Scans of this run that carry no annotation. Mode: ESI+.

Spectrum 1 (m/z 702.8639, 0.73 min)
m/z: 90.9764,158.9641,226.9515
I(rel): 337,702,999

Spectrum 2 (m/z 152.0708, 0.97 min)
m/z: 92.0492,110.0599,124.0214,124.0756,134.0599,152.0717
I(rel): 6,51,8,23,10,999

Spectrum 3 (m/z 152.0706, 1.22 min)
m/z: 83.0485,110.0599,124.0757,134.0598,152.0714
I(rel): 5,45,19,11,999

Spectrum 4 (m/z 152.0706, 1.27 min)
m/z: 110.0600,124.0757,134.0605,152.0715
I(rel): 36,17,10,999

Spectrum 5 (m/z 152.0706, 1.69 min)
m/z: 110.0600,124.0220,124.0760,134.0601,152.0715
I(rel): 49,7,14,11,999

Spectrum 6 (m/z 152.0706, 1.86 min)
m/z: 110.0599,124.0210,124.0761,134.0603,152.0716
I(rel): 37,9,14,11,999

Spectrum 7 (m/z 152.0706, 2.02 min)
m/z: 110.0600,124.0213,124.0758,134.0598,152.0716
I(rel): 43,7,15,9,999

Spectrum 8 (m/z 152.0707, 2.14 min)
m/z: 92.0497,96.0807,110.0599,124.0216,124.0758,134.0602,152.0715
I(rel): 6,7,40,7,14,11,999

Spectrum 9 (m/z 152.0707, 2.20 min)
m/z: 92.0495,110.0600,124.0213,124.0755,134.0597,152.0716
I(rel): 5,40,8,16,10,999

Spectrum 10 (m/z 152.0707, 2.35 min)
m/z: 110.0599,124.0215,124.0759,134.0607,152.0715
I(rel): 29,7,12,9,999

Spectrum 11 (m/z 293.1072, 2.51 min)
m/z: 89.0594,136.0766,159.0808,206.1180,222.0696,233.0820,235.0549,247.1092,248.0901,252.0797,253.1094,261.0805,261.1249,262.0882,263.0961,275.1050,275.1399,293.1069
I(rel): 12,7,7,10,100,7,9,11,28,33,8,42,7,214,479,25,26,999

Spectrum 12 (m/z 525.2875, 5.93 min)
m/z: 122.0720
I(rel): 999

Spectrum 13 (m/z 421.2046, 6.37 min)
m/z: 377.1801,421.2047
I(rel): 8,999

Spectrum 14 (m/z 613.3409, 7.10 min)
m/z: 140.1078
I(rel): 999

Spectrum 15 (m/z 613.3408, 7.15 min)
m/z: 122.0712
I(rel): 999

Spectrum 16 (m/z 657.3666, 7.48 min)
m/z: 656.3742,657.2294,657.2850,657.3972,657.5046
I(rel): 28,59,175,999,46

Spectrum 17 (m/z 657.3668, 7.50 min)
m/z: 122.0719
I(rel): 999

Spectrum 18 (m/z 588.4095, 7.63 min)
m/z: 588.2935,588.3366,588.4307
I(rel): 67,117,999

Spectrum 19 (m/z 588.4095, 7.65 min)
m/z: 588.2932,588.3372,588.4319,588.5265
I(rel): 56,133,999,38

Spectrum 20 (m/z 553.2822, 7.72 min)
m/z: 552.2819,553.1765,553.2167,553.3013,553.3889
I(rel): 32,58,121,999,34

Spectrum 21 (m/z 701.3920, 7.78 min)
m/z: 122.0718
I(rel): 999

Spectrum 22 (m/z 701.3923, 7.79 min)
m/z: 86.0957,122.0712,122.9605,221.8214,287.1419,377.8414,463.3605,465.5208,531.9397,565.7554,689.3799
I(rel): 539,999,469,472,557,512,598,563,505,513,491

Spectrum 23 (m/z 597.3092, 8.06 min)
m/z: 122.0719
I(rel): 999

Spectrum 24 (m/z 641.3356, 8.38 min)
m/z: 122.0713
I(rel): 999

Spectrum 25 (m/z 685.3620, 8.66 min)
m/z: 684.3787,685.2166,685.2766,685.3940
I(rel): 35,68,171,999

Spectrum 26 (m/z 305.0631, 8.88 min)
m/z: 157.1018,161.0965,185.0965,189.0902,199.1118,203.1069,213.1266,217.1215,227.1058,231.1001,231.1375,241.1237,245.1151,257.0611,259.1322,287.1344,287.1640,305.0667
I(rel): 130,138,138,133,181,221,136,199,166,220,176,167,313,171,247,126,174,999

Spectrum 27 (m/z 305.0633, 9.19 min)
m/z: 171.1165,199.1120,203.1068,213.1266,217.0845,217.1224,227.1066,231.0995,241.1212,245.0923,245.1183,245.1517,259.1326,259.1690,273.0880,287.1321,287.1632,305.0653
I(rel): 142,177,175,142,128,207,213,181,132,170,317,164,263,129,269,154,190,999

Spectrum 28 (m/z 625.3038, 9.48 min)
m/z: 114.0661
I(rel): 999

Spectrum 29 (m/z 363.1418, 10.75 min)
m/z: 145.1016,147.0805,151.0755,157.1013,229.1210,243.1004,243.1369,257.1163,257.1527,267.1376,271.1322,285.1497,299.1661,303.1237,303.1572,317.1725,345.1738,363.1464
I(rel): 44,43,47,45,52,45,66,49,48,46,53,51,67,46,46,46,63,999

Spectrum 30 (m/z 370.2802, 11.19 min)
m/z: 158.1170,335.1877
I(rel): 999,956

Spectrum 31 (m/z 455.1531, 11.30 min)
m/z: 129.0527,193.0504,227.0527,241.0686,281.1046,325.1252,339.0686,455.1504
I(rel): 48,54,387,338,48,185,999,615

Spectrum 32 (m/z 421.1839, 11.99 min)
m/z: 69.0697,107.0861,143.0339,149.0235,189.0548,193.0498,194.0540,207.0644,217.0861,255.0866,261.1115,272.1648,279.1224,305.0644,305.0994,354.2436,380.1080,421.1872
I(rel): 54,15,35,374,14,999,36,28,70,35,48,15,22,23,144,29,80,559

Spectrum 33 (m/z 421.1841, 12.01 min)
m/z: 69.0698,123.1169,143.0342,149.0236,150.0272,189.0548,193.0499,194.0532,207.0660,217.0863,255.0871,261.1115,305.0650,305.1006,306.1039,354.2426,380.1085,421.1888
I(rel): 65,15,41,360,19,15,999,46,29,60,37,57,41,133,15,31,77,531

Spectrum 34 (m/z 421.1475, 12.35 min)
m/z: 139.0733,143.0346,149.0235,189.0546,193.0498,194.0532,207.0655,217.0862,237.0760,255.1576,261.1126,281.1021,305.0345,305.0673,305.1032,306.0707,306.1070,421.1534
I(rel): 29,34,386,44,528,33,79,118,62,39,65,62,30,514,746,73,109,999

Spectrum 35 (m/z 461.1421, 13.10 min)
m/z: 107.0860,119.0860,133.0656,133.1015,145.1014,147.0812,149.0236,149.0971,159.1172,193.0503,207.0637,215.1068,217.1212,237.1280,253.1228,345.1340,363.1472,389.2558
I(rel): 416,462,401,438,488,524,432,450,492,538,999,484,424,459,430,472,704,448

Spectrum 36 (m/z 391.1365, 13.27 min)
m/z: 95.0857,139.0731,149.0237,173.0965,193.0498,197.0962,199.1126,201.0913,229.1247,243.1386,253.1239,275.0894,285.1514,305.0637,306.0699,391.1417
I(rel): 7,14,40,8,11,8,8,6,8,7,7,14,6,77,11,999

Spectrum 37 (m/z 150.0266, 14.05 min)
m/z: 121.0287,122.0317,150.0274
I(rel): 21,128,999

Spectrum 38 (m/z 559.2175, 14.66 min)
m/z: 69.0697,133.0284,149.0234,150.0268,193.0496,194.0530,199.0755,217.0860,255.0863,261.1122,281.1020,341.0656,342.0692,359.0762,385.0919,386.0952,429.1182,430.1214
I(rel): 69,66,999,124,548,95,199,228,126,91,117,291,99,121,322,117,220,92

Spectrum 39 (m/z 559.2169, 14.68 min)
m/z: 69.0697,133.0284,149.0234,150.0267,193.0496,194.0530,199.0754,217.0859,255.0864,261.1121,281.1020,341.0657,342.0688,359.0763,385.0919,386.0951,429.1181,430.1210
I(rel): 67,69,999,87,565,69,204,237,123,91,122,325,78,129,345,97,230,64

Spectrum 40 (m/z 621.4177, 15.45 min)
m/z: 149.0236,184.0736,193.0489
I(rel): 999,832,854

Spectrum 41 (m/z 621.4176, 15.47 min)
m/z: 149.0227,184.0724,193.0484
I(rel): 946,999,790

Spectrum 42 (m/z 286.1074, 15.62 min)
m/z: 214.0854,242.1109,258.0754,268.0969,286.1037
I(rel): 56,76,88,240,999

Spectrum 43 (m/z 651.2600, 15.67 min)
m/z: 137.8956,309.0943,336.1208,337.1242,338.1267
I(rel): 14,19,688,999,681

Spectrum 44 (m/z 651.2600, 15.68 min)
m/z: 309.0926,336.1205,337.1240,338.1266
I(rel): 25,709,999,700

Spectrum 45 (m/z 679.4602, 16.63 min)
m/z: 104.1072,184.0743,413.1864,572.4233
I(rel): 693,999,587,727

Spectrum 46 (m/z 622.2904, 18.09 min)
m/z: 110.0963,138.0915,147.1169,156.1019,432.2664,433.2698,450.2769,451.2794,468.2869,488.3034,489.2945,506.2422,506.3028,507.3066,524.2159,524.2512,524.3290,525.3170
I(rel): 46,29,46,308,113,32,119,30,35,77,27,30,343,108,56,98,999,291

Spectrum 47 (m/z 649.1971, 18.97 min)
m/z: 139.0728,155.0681,184.0732,185.0782,213.1100,255.1559,271.1509,329.1967,371.2403,387.2361,429.2816,445.2864,465.2593,485.3072,487.2347,487.2665,487.3240,557.2124
I(rel): 133,110,159,29,60,48,90,39,54,64,202,41,58,69,45,85,999,46

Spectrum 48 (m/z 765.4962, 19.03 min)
m/z: 104.1076,149.0240,184.0739,433.9226
I(rel): 698,517,999,531

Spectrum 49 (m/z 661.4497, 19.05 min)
m/z: 184.0731,619.4239,620.4281
I(rel): 540,999,321

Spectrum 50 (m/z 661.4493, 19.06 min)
m/z: 184.0738,419.1741,619.4273,620.4305
I(rel): 456,116,999,263

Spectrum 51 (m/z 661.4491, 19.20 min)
m/z: 184.0733,236.1494,619.4252,620.4312
I(rel): 774,478,999,321

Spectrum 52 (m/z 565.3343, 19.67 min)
m/z: 155.0315,184.0731,199.0578,216.0618,227.0904,243.0845,315.1425,453.2178
I(rel): 859,967,999,349,459,498,579,391

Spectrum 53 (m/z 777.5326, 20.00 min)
m/z: 184.0733,206.4849
I(rel): 999,795

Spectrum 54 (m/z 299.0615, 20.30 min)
m/z: 171.1160,211.1482,225.1275,239.1428,239.1798,257.1544,267.1168,271.1478,281.1539,281.1912,284.1198,284.1556
I(rel): 494,771,514,573,812,483,622,602,535,885,999,579

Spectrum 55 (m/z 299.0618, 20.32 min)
m/z: 117.0542,145.1003,157.1013,173.0959,183.1159,197.1319,211.1479,225.1258,239.1427,239.1787,256.1255,281.1918,284.1194
I(rel): 503,568,373,422,427,541,531,585,371,487,388,471,999

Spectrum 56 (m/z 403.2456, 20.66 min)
m/z: 81.0696,93.0694,95.0852,109.1011,121.1013,133.1011,147.1171,149.9554,161.1317,171.1165,186.1257,207.1169,223.1118,239.1436,261.0651,277.1045,279.1380,403.2507
I(rel): 32,33,44,27,35,43,21,21,25,22,21,22,21,21,21,69,39,999

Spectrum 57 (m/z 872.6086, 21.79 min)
m/z: 459.2189,460.2306,492.2606,519.2513,520.2590,533.1909,533.2554,534.2580,566.6069,592.1974,592.2886,593.1995,593.2954,594.2050,594.2994,682.6485,826.1303,865.5328
I(rel): 136,79,43,31,52,56,999,522,37,33,273,90,924,60,449,28,26,29

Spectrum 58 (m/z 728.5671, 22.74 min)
m/z: 86.0963,125.0000,152.0195,184.0734,264.2701,297.1254,305.2044,361.1447,384.1705,694.5787
I(rel): 210,148,76,999,106,58,60,52,48,48

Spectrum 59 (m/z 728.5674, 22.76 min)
m/z: 63.9566,69.9125,85.0037,86.0966,93.0701,110.9129,124.9996,163.0434,184.0733,239.8905,258.2852,352.0631,506.9234,724.4723
I(rel): 43,40,46,169,48,48,100,49,999,43,46,44,47,62

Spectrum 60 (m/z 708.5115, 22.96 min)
m/z: 127.0575,144.1011,169.8490,210.1673,227.2005,236.1490,262.0146,262.2540,369.7957,439.2091,446.3543,454.3577,472.3637,474.3838,495.2630,603.1780,650.6855
I(rel): 44,149,47,48,829,999,52,52,48,50,150,97,356,49,264,49,49

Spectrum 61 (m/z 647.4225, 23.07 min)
m/z: 59.8949,111.1050,158.0491,257.2540,334.3294,347.1443,367.1140,423.1712,437.4036,479.2339,535.2318,535.2971,557.5532,591.3801,607.0591
I(rel): 32,32,38,36,37,34,63,257,35,734,88,999,33,212,42

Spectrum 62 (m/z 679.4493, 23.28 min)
m/z: 327.0800,381.1250,383.1410,395.1423,437.1388,437.1877,439.2035,451.2026,455.1987,493.1608,493.1927,493.2503,495.2657,507.2805,511.2612,549.2469,549.3313,605.3965
I(rel): 38,90,196,40,25,419,345,79,69,58,86,999,236,41,162,66,588,74

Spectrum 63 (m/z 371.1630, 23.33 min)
m/z: 54.0802,100.0051,111.9038,115.0309,123.9946,148.8521,165.8980,255.0845,329.1956,344.7090,360.0020,371.1647
I(rel): 35,32,35,33,42,37,38,95,117,41,66,999

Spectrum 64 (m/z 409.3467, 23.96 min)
m/z: 64.9086,68.0196,70.0383,81.0695,84.9965,107.0493,135.1172,157.1017,159.1158,161.8046,166.9683,171.9177,178.1033,181.2171,202.0979,211.2083,295.3695,409.3463
I(rel): 37,47,42,142,39,46,37,45,40,43,40,41,43,40,38,40,41,999

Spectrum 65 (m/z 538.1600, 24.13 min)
m/z: 91.0572,149.0449,167.0555,168.0556,169.0521,225.0442,239.0949,241.0915,283.0530,299.0620,300.0624,301.0595,344.9747,345.9761,346.9745,359.0272,361.0269,417.0358
I(rel): 265,150,602,103,166,76,97,75,50,772,394,999,108,81,288,60,129,60

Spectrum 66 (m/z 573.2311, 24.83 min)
m/z: 168.9563,198.9644,210.9661,228.9761,270.9859,271.9888,273.1798,288.9960,345.0228,555.2191,573.2314
I(rel): 7,38,8,15,318,10,7,31,67,6,999

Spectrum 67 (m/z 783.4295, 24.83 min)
m/z: 134.0464,146.9820,149.0209,184.0741,195.0029,198.9755,216.9852,270.9860,273.1800,288.9969,323.0422,329.0280,453.2849,555.1138,555.1532,555.2386,556.2424,668.8876
I(rel): 13,56,14,23,27,87,24,345,207,58,21,350,53,52,99,999,29,13

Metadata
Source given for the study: environmental samples
MS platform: Q Exactive
Preparation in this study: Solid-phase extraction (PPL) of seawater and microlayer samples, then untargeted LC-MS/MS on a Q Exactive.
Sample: extract: solid-phase extraction (PPL); setting: seaspray mesocosm; material: total organic matter
Study: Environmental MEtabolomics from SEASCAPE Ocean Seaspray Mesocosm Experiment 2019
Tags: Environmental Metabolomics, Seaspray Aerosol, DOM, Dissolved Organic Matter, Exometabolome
